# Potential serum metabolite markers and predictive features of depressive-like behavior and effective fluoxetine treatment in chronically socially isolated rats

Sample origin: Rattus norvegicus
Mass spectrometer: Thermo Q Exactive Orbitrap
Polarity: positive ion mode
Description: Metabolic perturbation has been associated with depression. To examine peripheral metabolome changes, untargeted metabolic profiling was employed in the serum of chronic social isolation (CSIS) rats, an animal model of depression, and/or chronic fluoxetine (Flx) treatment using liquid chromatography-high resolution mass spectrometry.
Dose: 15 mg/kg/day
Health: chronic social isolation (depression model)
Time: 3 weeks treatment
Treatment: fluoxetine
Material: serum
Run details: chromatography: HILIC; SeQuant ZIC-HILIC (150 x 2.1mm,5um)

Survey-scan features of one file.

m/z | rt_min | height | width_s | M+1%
238.082 | 18.07 | 2.8e4 | 86 | -
134.081 | 18.07 | 2.2e4 | 201 | -
101.073 | 18.07 | 2.0e4 | 563 | -
210.112 | 18.07 | 2.0e4 | 145 | -
331.147 | 18.12 | 1.1e6 | 13 | 13
291.154 | 18.12 | 7.9e5 | 13 | 11
232.140 | 18.12 | 4.3e5 | 13 | -
353.128 | 18.12 | 1.6e5 | 13 | -
273.144 | 18.12 | 1.4e5 | 13 | -
317.179 | 18.12 | 1.2e5 | 13 | -
276.166 | 18.12 | 6.9e4 | 23 | -
189.123 | 18.12 | 6.5e4 | 13 | -
250.154 | 18.12 | 4.4e4 | 13 | -
762.435 | 18.12 | 3.9e4 | 13 | -
136.048 | 18.12 | 2.6e4 | 46 | -
106.086 | 18.12 | 2.1e4 | 129 | -
139.098 | 18.18 | 4.6e5 | 17 | 6
122.071 | 18.18 | 4.4e4 | 20 | -
111.044 | 18.24 | 1.8e4 | 50 | -
168.065 | 18.29 | 3.5e4 | 413 | -
118.086 | 18.35 | 1.7e6 | 17 | -
64.016 | 18.35 | 8.8e5 | 37 | -
60.056 | 18.35 | 3.6e5 | 96 | -
60.045 | 18.35 | 2.2e5 | 16 | -
325.160 | 18.35 | 5.5e4 | 13 | -
662.884 | 18.35 | 3.4e4 | 13 | -
122.060 | 18.35 | 2.4e4 | 442 | -
195.993 | 18.35 | 2.3e4 | 188 | -
130.061 | 18.35 | 2.2e4 | 96 | -
79.029 | 18.40 | 2.0e5 | 162 | -
70.065 | 18.40 | 1.8e5 | 69 | -
158.964 | 18.40 | 9.3e4 | 155 | -
100.072 | 18.40 | 3.6e4 | 116 | -
216.922 | 18.40 | 3.3e4 | 112 | -
82.945 | 18.40 | 2.6e4 | 159 | -
147.162 | 18.40 | 2.6e4 | 152 | -
170.096 | 18.40 | 2.1e4 | 96 | -
121.974 | 18.40 | 1.9e4 | 149 | -
90.976 | 18.46 | 2.0e5 | 433 | -
144.102 | 18.46 | 1.9e5 | 426 | -
248.160 | 18.46 | 7.2e4 | 13 | -
202.191 | 18.46 | 6.1e4 | 13 | -
83.040 | 18.46 | 4.5e4 | 56 | -
188.128 | 18.46 | 1.9e4 | 23 | -
254.093 | 18.46 | 1.8e4 | 56 | -
228.007 | 18.46 | 1.8e4 | 56 | -
206.152 | 18.51 | 9.2e5 | 23 | 23
161.128 | 18.51 | 8.3e4 | 16 | -
164.920 | 18.57 | 2.8e4 | 89 | -
119.060 | 18.57 | 2.0e4 | 102 | -
183.101 | 18.57 | 1.8e4 | 40 | -
64.016 | 18.62 | 8.8e5 | 63 | -
128.070 | 18.62 | 6.0e5 | 33 | -
130.159 | 18.62 | 5.5e5 | 79 | -
226.080 | 18.62 | 4.4e5 | 900 | -
129.138 | 18.62 | 3.3e5 | 211 | 9
60.056 | 18.62 | 3.3e5 | 188 | -
146.081 | 18.62 | 3.0e5 | 63 | -
168.038 | 18.62 | 1.7e5 | 929 | -
208.060 | 18.62 | 1.0e5 | 613 | -
259.089 | 18.62 | 1.8e4 | 30 | -
149.023 | 18.62 | 1.7e4 | 16 | -
141.113 | 18.68 | 3.0e5 | 33 | -
102.055 | 18.68 | 2.3e5 | 13 | 7
156.149 | 18.68 | 1.7e5 | 16 | -
180.065 | 18.68 | 4.4e4 | 132 | -
127.050 | 18.68 | 2.6e4 | 486 | -
169.097 | 18.68 | 2.3e4 | 188 | -
182.081 | 18.68 | 2.1e4 | 76 | -
175.144 | 18.68 | 2.1e4 | 20 | -
163.133 | 18.68 | 1.9e4 | 172 | -
184.144 | 18.68 | 1.9e4 | 172 | -
129.070 | 18.68 | 1.8e4 | 122 | -
126.102 | 18.73 | 6.8e5 | 10 | 11
130.134 | 18.73 | 3.3e5 | 13 | -
117.138 | 18.73 | 2.3e5 | 33 | -
113.107 | 18.73 | 7.2e4 | 20 | -
172.144 | 18.73 | 4.7e4 | 23 | -
90.055 | 18.78 | 1.0e6 | 66 | -
130.086 | 18.78 | 5.1e5 | 49 | -
109.076 | 18.78 | 3.2e5 | 17 | -
147.168 | 18.78 | 1.6e5 | 129 | -
125.107 | 18.78 | 1.3e5 | 762 | -
126.055 | 18.78 | 7.1e4 | 466 | -
238.109 | 18.78 | 7.1e4 | 129 | -
239.097 | 18.78 | 5.7e4 | 244 | -
144.080 | 18.78 | 3.3e4 | 46 | -
173.115 | 18.78 | 3.2e4 | 13 | -
270.977 | 18.78 | 3.2e4 | 96 | -
75.055 | 18.78 | 2.5e4 | 599 | -
238.079 | 18.78 | 2.2e4 | 33 | -
105.074 | 18.78 | 2.0e4 | 63 | -
98.984 | 18.78 | 1.9e4 | 50 | -
190.071 | 18.78 | 1.8e4 | 46 | -
191.154 | 18.78 | 1.7e4 | 30 | -
362.925 | 18.84 | 1.9e4 | 43 | -
147.169 | 18.90 | 1.3e5 | 36 | -
83.069 | 18.90 | 7.5e4 | 30 | -
178.086 | 18.90 | 2.4e4 | 142 | -
121.065 | 18.90 | 2.2e4 | 172 | -
84.044 | 18.95 | 1.7e5 | 433 | -
252.126 | 19.01 | 4.8e4 | 13 | -
143.154 | 19.01 | 3.7e4 | 20 | -
148.993 | 19.01 | 1.9e4 | 92 | -
317.217 | 19.12 | 6.8e4 | 20 | -
874.446 | 19.17 | 1.6e5 | 30 | 73
874.697 | 19.17 | 1.5e5 | 26 | -
874.195 | 19.17 | 8.0e4 | 23 | 83
167.106 | 19.17 | 1.8e4 | 29 | -
104.107 | 19.23 | 1.6e6 | 40 | -
171.149 | 19.23 | 5.6e5 | 204 | 9
84.057 | 19.23 | 3.9e5 | 36 | -
215.125 | 19.23 | 2.9e4 | 267 | -
83.069 | 19.28 | 6.8e4 | 26 | -
132.987 | 19.28 | 2.3e4 | 99 | -
174.160 | 19.28 | 1.9e4 | 26 | -
193.143 | 19.28 | 1.8e4 | 30 | -
83.080 | 19.34 | 4.0e4 | 16 | -
209.946 | 19.34 | 2.7e4 | 152 | -
880.190 | 19.34 | 1.8e4 | 13 | -
224.083 | 19.39 | 1.5e6 | 817 | 12
146.081 | 19.39 | 2.6e5 | 132 | -
70.065 | 19.39 | 1.4e5 | 387 | -
160.181 | 19.39 | 5.5e4 | 234 | -
107.967 | 19.39 | 5.2e4 | 102 | -
204.123 | 19.39 | 1.8e4 | 46 | -
118.086 | 19.44 | 1.5e6 | 59 | -
130.159 | 19.44 | 5.5e5 | 30 | -
128.070 | 19.44 | 5.3e5 | 138 | -
84.057 | 19.44 | 3.9e5 | 26 | -
101.079 | 19.44 | 3.1e5 | 287 | -
141.113 | 19.44 | 2.8e5 | 76 | -
135.003 | 19.44 | 1.5e5 | 106 | -
128.107 | 19.44 | 9.8e4 | 522 | -
228.232 | 19.44 | 5.4e4 | 475 | -
100.079 | 19.44 | 3.5e4 | 169 | -
83.073 | 19.44 | 3.2e4 | 10 | -
221.091 | 19.44 | 3.0e4 | 96 | -
520.507 | 19.44 | 2.7e4 | 376 | -
228.007 | 19.44 | 2.3e4 | 40 | -
172.133 | 19.44 | 2.1e4 | 16 | -
225.196 | 19.44 | 1.8e4 | 139 | -
145.049 | 19.55 | 1.7e4 | 119 | -
104.107 | 19.61 | 1.5e6 | 40 | -
113.084 | 19.66 | 2.8e5 | 10 | -
112.083 | 19.66 | 1.8e5 | 13 | -
112.080 | 19.66 | 4.7e4 | 16 | -
96.057 | 19.66 | 2.9e4 | 33 | -
98.984 | 19.66 | 2.0e4 | 23 | -
169.042 | 19.66 | 1.8e4 | 53 | -
139.018 | 19.72 | 2.4e5 | 16 | -
96.064 | 19.72 | 2.1e5 | 26 | -
215.035 | 19.72 | 1.9e5 | 20 | -
136.087 | 19.72 | 1.9e5 | 20 | -
285.087 | 19.72 | 1.6e5 | 13 | -
217.033 | 19.72 | 9.6e4 | 20 | -
287.086 | 19.72 | 8.0e4 | 13 | -
134.069 | 19.72 | 7.5e4 | 16 | -
68.049 | 19.72 | 3.6e4 | 23 | -
158.154 | 19.72 | 3.5e4 | 459 | -
164.107 | 19.72 | 2.2e4 | 426 | -
133.086 | 19.72 | 2.0e4 | 63 | -
224.065 | 19.72 | 2.0e4 | 400 | -
216.006 | 19.72 | 1.9e4 | 39 | -
188.175 | 19.77 | 1.6e6 | 13 | 9
112.090 | 19.77 | 2.1e5 | 16 | -
83.080 | 19.77 | 4.8e4 | 53 | -
174.008 | 19.77 | 3.2e4 | 13 | -
138.066 | 19.77 | 2.2e4 | 106 | -
119.060 | 19.77 | 2.0e4 | 294 | -
236.164 | 19.77 | 1.8e4 | 23 | -
125.986 | 19.83 | 1.8e5 | 13 | -
230.211 | 19.83 | 3.8e4 | 650 | -
205.041 | 19.83 | 2.0e4 | 56 | -
129.070 | 19.83 | 2.0e4 | 50 | -
286.237 | 19.83 | 1.9e4 | 92 | -
103.123 | 19.88 | 9.4e4 | 17 | -
240.206 | 19.88 | 5.7e4 | 13 | -
238.027 | 19.88 | 2.1e4 | 82 | -
167.003 | 19.94 | 2.8e4 | 30 | -
60.045 | 20.00 | 2.6e5 | 23 | -
159.149 | 20.00 | 1.0e5 | 13 | -
185.023 | 20.00 | 8.4e4 | 46 | -
227.044 | 20.00 | 4.9e4 | 50 | -
81.520 | 20.00 | 3.1e4 | 23 | -
175.002 | 20.00 | 2.5e4 | 33 | -
376.320 | 20.00 | 1.8e4 | 122 | -
122.547 | 20.05 | 3.3e5 | 30 | -
97.991 | 20.05 | 2.1e5 | 33 | -
186.007 | 20.05 | 8.7e4 | 36 | -
167.020 | 20.05 | 5.8e4 | 36 | -
125.981 | 20.05 | 3.9e4 | 33 | -
143.011 | 20.05 | 3.4e4 | 36 | -
154.005 | 20.05 | 3.1e4 | 33 | -
326.930 | 20.05 | 2.8e4 | 23 | -
238.082 | 20.05 | 2.3e4 | 30 | -
106.086 | 20.05 | 2.0e4 | 109 | -
238.118 | 20.05 | 1.8e4 | 36 | -
139.018 | 20.11 | 1.6e6 | 36 | 4
125.986 | 20.11 | 7.7e5 | 33 | 3
